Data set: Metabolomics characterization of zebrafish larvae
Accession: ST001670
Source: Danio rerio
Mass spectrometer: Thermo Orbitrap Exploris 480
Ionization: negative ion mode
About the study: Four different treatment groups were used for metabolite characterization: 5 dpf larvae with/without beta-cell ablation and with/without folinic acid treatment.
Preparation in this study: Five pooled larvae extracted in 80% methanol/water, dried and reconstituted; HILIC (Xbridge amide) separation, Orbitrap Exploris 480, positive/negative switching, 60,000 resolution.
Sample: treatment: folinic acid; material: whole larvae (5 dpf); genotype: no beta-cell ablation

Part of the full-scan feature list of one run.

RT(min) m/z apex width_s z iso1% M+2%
12.50 85.004 4.5e5 7 - - -
12.51 238.870 5.9e5 40 - - -
12.51 237.871 5.9e5 39 - - -
12.51 234.872 5.2e5 40 - - -
12.51 242.873 3.3e5 41 - - -
12.51 236.870 3.2e5 41 - - -
12.51 112.986 3.0e5 5 - - -
12.51 187.010 2.7e5 58 - - -
12.51 159.894 2.2e5 41 - - -
12.51 156.895 2.1e5 41 - - -
12.51 161.894 1.4e5 42 - - -
12.51 99.009 7.2e4 61 - - -
12.52 223.020 1.1e5 148 - - -
12.56 160.893 2.3e5 41 - - -
12.57 142.020 8.6e4 149 - - -
12.57 202.069 5.7e4 9 - - -
12.59 202.987 3.9e5 56 - - -
12.59 143.916 3.3e5 54 - - -
12.59 239.871 3.2e5 41 - - -
12.59 75.009 1.0e5 70 - - -
12.60 162.893 3.4e5 41 - - -
12.69 164.895 1.3e5 42 - - -
12.70 218.006 1.1e5 54 - - -
12.72 96.970 3.7e5 5 - - -
12.76 104.043 1.8e5 24 - - -
12.77 185.963 1.6e5 53 - - -
12.77 174.992 7.6e4 77 - - -
12.80 96.970 4.1e5 8 - - -
12.80 273.891 1.4e5 42 - - -
12.85 121.029 4.1e5 37 - - -
12.85 85.004 3.3e5 8 - - -
12.85 112.986 2.9e5 12 - - -
12.85 101.024 2.2e5 31 1 7 -
12.85 89.024 1.8e5 58 - - -
12.85 105.019 1.8e5 145 - - -
12.85 91.004 1.2e5 47 - - -
12.85 157.087 1.1e5 148 - - -
12.85 135.045 9.1e4 44 - - -
12.85 102.020 6.9e4 18 - - -
12.86 83.025 1.2e5 35 - - -
12.86 129.056 9.8e4 149 - - -
12.86 299.006 6.9e4 55 - - -
12.86 111.020 6.5e4 17 - - -
12.89 255.233 2.6e5 148 - - -
12.89 283.264 1.2e5 147 - - -
12.89 318.848 6.1e4 40 - - -
12.90 96.970 3.4e5 4 - - -
12.90 85.004 2.5e5 8 - - -
12.90 273.883 7.6e4 16 - - -
12.91 272.883 4.6e5 22 - - -
12.91 195.906 4.0e5 22 - - -
12.91 236.953 3.6e5 22 - - -
12.91 350.860 5.9e4 21 - - -
12.92 171.103 1.0e5 145 - - -
12.96 112.986 2.8e5 5 - - -
12.99 96.970 3.7e5 6 - - -
12.99 158.939 1.9e5 37 - - -
13.18 126.965 3.5e5 48 - - -
13.18 120.032 2.4e5 6 - - -
13.18 93.021 1.2e5 18 - - -
13.18 80.002 7.0e4 16 - - -
13.19 147.959 1.1e5 34 - - -
13.32 126.965 2.9e5 6 - - -
13.61 126.965 3.1e5 14 - - -
13.61 120.032 2.5e5 25 - - -
13.61 147.959 1.2e5 13 - - -
13.61 93.021 1.2e5 22 - - -
13.61 80.002 7.2e4 8 - - -
13.61 121.016 6.4e4 14 - - -
13.69 120.032 2.5e5 11 - - -
13.85 126.965 3.5e5 17 - - -
13.85 80.002 6.7e4 3 - - -
13.86 93.021 8.5e4 17 - - -
13.95 147.959 1.1e5 131 - - -
13.95 80.002 5.9e4 5 - - -
14.02 121.016 5.8e4 13 - - -
14.13 120.032 1.7e5 5 - - -
14.17 126.965 2.8e5 9 - - -
14.26 80.002 7.3e4 8 - - -
14.27 126.965 3.2e5 5 - - -
14.27 120.032 2.5e5 9 - - -
14.27 93.021 1.0e5 5 - - -
14.27 121.016 6.0e4 5 - - -
14.33 126.965 2.5e5 5 - - -
14.42 120.032 1.8e5 4 - - -
14.44 126.965 2.7e5 4 - - -
14.44 93.021 9.1e4 14 - - -
14.44 121.016 5.7e4 17 - - -
14.59 126.965 2.4e5 11 - - -
14.61 120.032 1.7e5 14 - - -
14.68 126.965 2.7e5 3 - - -
14.68 120.032 2.6e5 5 - - -
14.68 93.021 1.0e5 6 - - -
14.68 121.016 7.3e4 4 - - -
14.68 80.002 6.3e4 17 - - -
14.78 126.965 1.9e5 6 - - -
14.92 80.002 5.9e4 10 - - -
14.93 126.965 2.1e5 9 - - -
14.93 120.032 2.1e5 13 - - -
14.93 121.016 5.8e4 35 - - -
